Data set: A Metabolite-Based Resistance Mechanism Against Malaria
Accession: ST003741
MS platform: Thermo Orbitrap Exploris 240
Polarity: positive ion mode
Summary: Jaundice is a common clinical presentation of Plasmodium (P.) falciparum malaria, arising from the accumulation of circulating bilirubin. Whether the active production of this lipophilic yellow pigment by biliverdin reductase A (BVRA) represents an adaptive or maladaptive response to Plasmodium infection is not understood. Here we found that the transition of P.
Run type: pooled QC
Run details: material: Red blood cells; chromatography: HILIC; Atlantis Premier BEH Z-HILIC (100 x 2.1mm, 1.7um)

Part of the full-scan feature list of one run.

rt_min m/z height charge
17.26 885.4076 2.3e5 -
17.26 721.0490 2.1e5 -
17.26 843.0547 1.9e5 -
17.26 756.3998 1.9e5 -
17.26 805.4755 1.8e5 -
17.26 723.2403 1.7e5 -
17.26 888.9986 1.6e5 -
17.26 758.1510 1.5e5 -
17.26 858.4500 1.3e5 -
17.28 802.3657 3.8e5 -
17.28 802.1533 2.4e5 -
17.28 894.3484 2.3e5 -
17.28 891.4109 2.3e5 -
17.28 896.4067 1.9e5 -
17.28 795.9987 1.9e5 -
17.28 837.3314 1.7e5 2
17.28 887.8200 1.5e5 -
17.28 723.2876 1.4e5 -
17.28 849.8277 1.3e5 -
17.30 759.5514 3.5e5 -
17.30 894.0539 3.4e5 -
17.30 844.1635 2.7e5 1
17.30 843.2200 2.2e5 -
17.30 889.1157 2.2e5 -
17.30 892.8791 1.9e5 -
17.30 886.5869 1.9e5 -
17.30 795.6298 1.9e5 -
17.30 802.5238 1.8e5 -
17.30 887.7611 1.5e5 -
17.30 723.1921 1.5e5 -
17.30 802.6292 1.5e5 -
17.31 813.3217 1.8e5 -
17.31 723.0958 1.7e5 -
17.31 800.3655 1.7e5 -
17.31 795.1050 1.4e5 -
17.31 838.4973 1.3e5 -
17.31 888.8831 1.2e5 -
17.31 794.4183 1.1e5 -
17.31 758.6515 1.1e5 -
17.31 835.6074 8.5e4 -
17.33 842.1109 3.7e5 1
17.33 797.7905 2.6e5 -
17.33 847.1087 2.2e5 -
17.33 890.2359 2.1e5 -
17.33 893.5837 2.1e5 -
17.33 190.9791 2.0e5 -
17.33 886.5261 1.7e5 -
17.33 760.1485 1.7e5 -
17.33 794.2096 1.6e5 -
17.33 846.3849 1.4e5 -
17.33 887.9396 1.4e5 -
17.33 151.0963 1.1e5 -
17.33 762.3471 1.1e5 -
17.33 158.9611 9.4e4 -
17.34 799.8385 3.1e5 -
17.34 894.1715 2.9e5 -
17.34 896.6423 2.8e5 -
17.34 813.2153 2.1e5 -
17.34 850.5037 2.0e5 -
17.34 837.2199 1.9e5 -
17.34 843.2752 1.9e5 -
17.34 894.5262 1.6e5 -
17.34 847.8300 1.3e5 -
17.34 894.7013 9.9e4 -
17.36 886.4085 1.7e5 -
17.36 894.4665 1.6e5 -
17.36 758.0513 1.6e5 -
17.36 890.1192 1.5e5 -
17.36 887.5260 1.5e5 -
17.36 802.2081 1.5e5 -
17.36 858.0604 1.3e5 -
17.36 759.1517 1.2e5 -
17.36 759.8979 1.1e5 -
17.36 848.2693 1.1e5 -
17.36 98.9679 8.1e4 -
17.37 887.1719 2.5e5 -
17.37 845.1072 2.5e5 -
17.37 805.7932 1.8e5 -
17.37 755.0995 1.5e5 -
17.37 844.9414 1.3e5 -
17.37 845.3273 1.2e5 -
17.37 886.1719 1.2e5 -
17.37 837.4410 9.7e4 -
17.37 210.1097 7.2e4 -
17.39 892.5883 1.9e5 -
17.39 846.6068 1.7e5 -
17.39 799.7865 9.5e4 -
17.39 98.9614 8.4e4 -
17.40 847.0532 2.5e5 1
17.40 887.2908 1.5e5 -
17.40 192.9759 1.1e5 -
17.40 303.8833 9.5e4 -
17.42 846.8294 2.3e5 -
17.42 802.1554 1.5e5 -
17.42 794.1546 1.1e5 -
17.43 893.7592 2.2e5 -
17.43 886.4658 1.6e5 1
17.43 798.8403 1.3e5 -
17.43 891.5267 1.2e5 -
17.43 857.8694 1.2e5 -
